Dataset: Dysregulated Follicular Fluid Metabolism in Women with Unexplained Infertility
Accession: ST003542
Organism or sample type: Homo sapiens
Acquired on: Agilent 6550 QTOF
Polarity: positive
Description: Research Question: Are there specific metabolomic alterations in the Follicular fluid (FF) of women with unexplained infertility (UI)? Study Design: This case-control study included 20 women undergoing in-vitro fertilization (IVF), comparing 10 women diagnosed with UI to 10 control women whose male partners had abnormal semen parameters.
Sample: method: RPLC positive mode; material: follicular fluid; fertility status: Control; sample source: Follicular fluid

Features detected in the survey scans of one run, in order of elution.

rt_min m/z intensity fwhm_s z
7.61 414.2963 3.9e4 30 -
7.61 622.3925 2.3e4 13 -
7.61 336.3057 1.9e4 32 1
7.61 472.3007 1.7e4 30 -
7.68 370.2902 6.4e4 43 1
7.68 462.2912 5.4e4 40 1
7.68 471.3021 2.8e4 36 -
7.68 148.1101 1.9e4 22 -
7.68 432.3086 1.8e4 46 -
7.73 415.3147 6.9e4 76 1
7.73 478.3826 3.6e4 33 1
7.78 455.3075 6.0e4 50 1
7.78 444.2455 4.3e4 30 1
7.78 406.1878 4.1e4 47 1
7.78 357.2578 3.8e4 20 -
7.78 280.2593 3.6e4 49 -
7.78 399.1879 2.6e4 32 1
7.78 666.4186 1.7e4 13 -
7.83 150.1257 9.2e4 19 1
7.83 335.2747 4.1e4 27 1
7.83 380.3315 2.5e4 30 1
7.83 257.1864 1.9e4 43 1
7.88 412.2799 3.4e4 37 -
7.94 296.2543 4.2e4 29 1
8.00 255.0802 9.0e4 46 1
8.00 401.2818 3.8e4 30 1
8.00 346.3265 2.9e4 36 1
8.00 379.2992 2.8e4 30 1
8.00 447.2004 2.4e4 27 -
8.00 447.3045 1.9e4 36 1
8.05 357.2727 4.3e4 21 -
8.05 396.3215 3.9e4 27 -
8.05 424.3570 2.2e4 24 1
8.11 316.3178 2.6e5 43 1
8.11 279.2272 3.4e4 46 -
8.11 298.2697 3.3e4 30 1
8.11 343.3267 2.0e4 33 -
8.11 562.3374 1.8e4 21 2
8.17 490.2846 1.3e5 30 1
8.17 372.3062 5.5e4 33 1
8.17 445.3027 3.2e4 26 1
8.17 295.2225 1.9e4 50 1
8.23 468.3036 1.3e6 33 1
8.23 271.2019 6.7e4 39 1
8.23 440.3519 5.3e4 26 1
8.23 584.3503 2.2e4 20 2
8.23 423.3265 2.1e4 26 -
8.23 277.2119 1.9e4 39 1
8.23 492.3001 1.9e4 36 -
8.28 297.2347 1.8e4 19 -
8.34 484.3782 7.2e4 23 1
8.34 397.3058 4.9e4 29 -
8.34 439.3126 3.0e4 26 -
8.34 606.3624 2.5e4 16 2
8.34 397.1959 1.9e4 26 1
8.34 608.8396 1.8e4 16 -
8.34 489.3330 1.8e4 29 -
8.39 516.3000 1.1e5 19 1
8.39 399.3214 7.8e4 26 1
8.39 398.3206 7.7e4 22 -
8.39 437.2970 3.7e4 23 1
8.39 512.3284 3.6e4 26 1
8.39 429.2955 1.9e4 46 -
8.39 253.1916 1.8e4 36 1
8.44 494.3191 1.3e6 25 1
8.44 528.4042 6.2e4 22 1
8.44 504.2995 5.9e4 22 1
8.44 413.2995 5.8e4 32 1
8.44 550.2687 2.6e4 19 1
8.44 431.3098 2.6e4 62 -
8.44 628.3750 2.5e4 15 2
8.49 482.3195 8.5e5 25 1
8.49 542.3170 4.0e5 22 1
8.49 330.3328 3.5e5 18 1
8.49 478.2878 1.0e5 22 1
8.49 502.2887 6.2e4 25 1
8.49 987.6292 2.1e4 18 1
8.54 566.3151 8.3e4 23 1
8.54 526.2885 4.1e4 23 -
8.54 572.4296 3.8e4 22 1
8.54 279.6436 2.0e4 26 2
8.60 520.3350 6.5e6 23 1
8.60 544.3342 2.2e6 23 1
8.60 424.3381 5.8e4 27 1
8.60 454.2872 4.9e4 30 -
8.60 502.3205 4.3e4 20 1
8.60 508.3329 4.0e4 32 1
8.60 616.4549 1.9e4 23 1
8.60 963.6298 1.7e4 20 1
8.64 568.3340 4.0e5 32 1
8.64 989.6459 8.4e4 20 1
8.64 977.6465 7.4e4 24 1
8.64 527.3052 2.3e4 17 2
8.70 184.0710 2.0e5 76 1
8.70 256.2598 3.5e4 32 1
8.77 570.4143 2.0e4 29 1
8.97 991.6640 4.6e6 35 1
8.97 400.3358 2.6e4 50 -
8.97 590.4187 2.0e4 27 1
8.97 356.3471 1.8e4 53 1
